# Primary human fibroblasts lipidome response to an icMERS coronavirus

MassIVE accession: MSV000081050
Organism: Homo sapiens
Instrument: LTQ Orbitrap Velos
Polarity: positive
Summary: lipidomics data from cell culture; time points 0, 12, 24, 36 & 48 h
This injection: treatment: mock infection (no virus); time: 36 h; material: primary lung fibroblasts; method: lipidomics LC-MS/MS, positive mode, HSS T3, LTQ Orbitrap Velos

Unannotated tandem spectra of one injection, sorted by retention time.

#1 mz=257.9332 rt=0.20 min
73.0205   83
99.1036   136
132.9345   112
139.9021   120
149.1049   89
179.9773   108
181.0283   108
185.0277   186
216.0048   103
228.0187   84
238.9499   419
240.0172   234
241.0233   1000

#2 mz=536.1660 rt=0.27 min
149.0453   675
167.0552   145
221.0858   155
223.0641   142
225.0424   90
281.0512   903
299.0626   1000
326.9638   153
344.9779   267
347.3366   54
415.0392   182
424.8846   61
438.2166   60

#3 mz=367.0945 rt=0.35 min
111.0885   59
125.9930   57
161.0440   91
164.8767   86
170.1350   204
172.0028   81
225.1907   66
260.2922   84
268.2704   58
283.2819   96
287.3070   62
297.0057   60
305.2668   143
306.1062   63
307.1444   124
307.8932   94
309.0527   1000
310.9331   135
313.8255   57
322.2834   151
323.0922   180
324.2350   106
325.0740   103
336.0807   113
340.0244   569
340.8523   105
349.0642   707
350.0906   124

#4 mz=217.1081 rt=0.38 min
82.9398   184
111.0779   63
146.1734   52
151.1761   109
155.0154   946
157.0704   62
158.0558   327
160.8793   215
173.0559   398
175.1867   202
177.1770   52
181.9196   58
199.0886   1000
200.0699   177

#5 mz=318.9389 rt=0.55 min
133.0958   77
180.8205   71
208.9484   104
212.9768   84
259.0102   291
261.1916   109
277.2562   53
282.9117   82
293.9739   45
300.9544   1000
302.1533   226

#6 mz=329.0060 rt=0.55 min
164.9072   59
174.9911   132
250.9592   600
252.1400   54
252.9782   1000
263.2667   95
288.0589   87
294.3596   77
311.1512   103
312.3774   47

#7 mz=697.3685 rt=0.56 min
151.1858   67
253.0240   140
295.0429   156
337.0308   65
340.0524   226
354.1411   54
360.8574   56
363.0518   171
517.4269   183
602.1285   95
607.8968   78
609.2857   287
611.8585   344
625.6949   452
643.4150   322
645.0316   220
652.9738   71
680.4914   1000
681.1083   62

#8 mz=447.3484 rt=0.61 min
85.0724   174
99.1381   59
141.0726   509
168.0536   58
289.2251   402
289.8302   61
307.2121   85
325.9637   47
340.7674   74
342.1427   45
353.0598   40
391.3469   60
412.7817   62
429.1281   388
430.1210   100
431.2102   1000

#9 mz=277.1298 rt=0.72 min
71.0464   77
122.9251   56
151.1917   80
157.2004   323
163.1246   82
165.0488   103
169.1699   72
179.1862   49
181.1064   215
191.2226   78
203.0535   189
207.1769   73
213.9232   50
218.0316   88
219.1224   323
231.0458   90
232.0742   94
232.8009   71
234.2526   47
234.9889   65
235.8976   134
241.8670   92
259.2255   1000

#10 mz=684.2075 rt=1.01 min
341.0858   108
355.1062   197
359.0902   75
429.1746   1000
445.3504   42
564.9923   47
640.4317   59

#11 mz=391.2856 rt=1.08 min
71.0412   118
113.0385   238
148.8896   1000
166.8583   187
261.1091   223
279.0878   992
373.2778   43

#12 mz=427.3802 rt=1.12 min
110.9606   43
128.9136   121
185.2109   99
269.1777   1000
287.2641   207
297.2586   137
315.1002   251
328.9810   121
339.1571   46
367.9557   85
383.2619   84
409.0357   188

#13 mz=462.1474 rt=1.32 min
343.9750   42
427.7132   115
443.9901   107
445.1697   1000

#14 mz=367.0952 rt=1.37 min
293.0191   51
307.1540   119
308.2818   138
309.0608   1000
321.3417   53
323.0530   99
324.0256   57
340.0850   371
349.1488   280
350.2293   52

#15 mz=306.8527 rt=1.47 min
105.9462   53
127.9476   48
131.9512   49
157.8111   59
164.9278   148
182.0716   49
226.8862   275
288.8583   68
306.8523   1000

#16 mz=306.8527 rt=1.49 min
122.9992   145
139.0367   52
149.1075   258
153.0599   115
175.0430   153
177.1872   369
199.1689   54
202.0259   67
208.1113   66
220.9829   46
264.2243   67
279.3023   213
289.1896   1000
299.3009   84

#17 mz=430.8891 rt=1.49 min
208.9781   195
211.0207   56
261.0324   64
302.0354   109
303.2660   79
311.2066   63
313.2620   99
319.0225   719
320.9435   1000
342.0933   194
343.0877   144
349.2578   62
367.3799   187
368.2852   119
370.3388   68
370.9855   177
371.9463   135
373.1862   129
377.3781   65
385.2858   96
386.7177   143
390.2035   93
392.9261   46
403.3163   51
404.0748   87
413.2081   502
420.2206   50
421.9578   102

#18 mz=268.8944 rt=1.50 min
107.9540   117
135.0981   69
138.0082   76
140.9792   69
167.9982   43
181.1715   77
195.1204   96
227.2403   179
233.1728   58
251.2935   1000

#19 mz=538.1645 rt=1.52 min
281.0627   148
283.1851   93
324.3078   47
331.0151   45
500.7988   51
505.1096   400
520.1367   212
521.1761   1000
526.1334   78

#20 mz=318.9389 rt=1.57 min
112.0885   43
160.9648   55
205.2241   62
259.0262   128
261.0599   44
263.1153   77
273.2639   56
276.0793   54
289.0775   53
301.0466   1000
302.1843   106

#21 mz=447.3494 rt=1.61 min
85.1168   51
141.1871   457
147.1651   70
274.0686   97
289.2036   1000
291.1462   54
307.1697   246
317.3521   75
332.3426   69
343.1699   77
348.9268   143
350.1840   43
384.2502   70
385.0118   58
387.0583   95
388.1260   265
401.7032   49
403.1945   53
405.3210   47
411.0371   59
415.9673   93
417.1203   69
420.8257   114
429.4236   327
430.5254   478
431.1922   700
432.0117   54
439.4990   53

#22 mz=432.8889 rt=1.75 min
209.1703   112
251.2199   43
253.2937   42
271.1326   84
277.1157   51
289.0440   47
304.2174   85
319.1653   190
320.9804   1000
323.0286   424
329.8883   101
344.0940   49
345.2741   73
348.0371   99
351.1276   96
373.1081   245
374.1002   57
388.2493   46
389.1873   48
391.0136   80
396.7182   108
398.2767   98
409.8855   112
414.4264   134
415.2602   992
416.3008   138
428.0877   162

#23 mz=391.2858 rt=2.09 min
113.0841   399
148.9470   982
167.1592   206
261.1589   141
277.9632   64
279.1788   1000
289.1618   42
373.2660   44
374.1703   49

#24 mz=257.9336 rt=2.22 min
96.0479   50
111.0855   126
140.0944   130
167.1928   342
170.9351   222
217.1487   67
226.2518   181
239.2937   136
240.1981   204
241.2076   1000

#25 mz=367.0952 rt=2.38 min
175.1190   46
251.1856   40
279.3232   61
301.2912   47
303.9387   55
309.0284   1000
322.3160   51
324.9854   49
340.1441   370
349.3327   413
350.3336   122

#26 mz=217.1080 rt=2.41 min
111.0442   91
155.0707   373
173.0811   259
199.0978   48
217.1076   1000

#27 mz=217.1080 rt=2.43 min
155.1315   1000
157.1828   281
157.9353   201
173.0620   189
173.9602   67
175.9885   89
199.0233   778

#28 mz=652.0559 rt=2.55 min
177.1484   74
262.8841   44
346.0588   52
369.1931   64
411.2626   107
435.4347   152
449.0104   1000
465.3021   82
532.1776   57
540.1393   131
554.2748   44
572.1996   57
591.5751   44
607.9742   82
615.9688   60
625.2618   78
634.3410   334
635.5236   383
646.2302   220

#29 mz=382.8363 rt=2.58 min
163.1466   52
179.9596   43
225.1066   42
247.1325   54
284.9218   1000
323.8448   63
325.2111   60
327.1329   40
356.0508   51
364.1768   127
365.0781   550

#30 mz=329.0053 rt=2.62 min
175.0193   97
187.0941   44
209.1555   88
216.1321   73
251.0701   329
252.9538   1000
255.1313   44
269.1202   52
285.1307   88
293.1140   56
311.2300   192
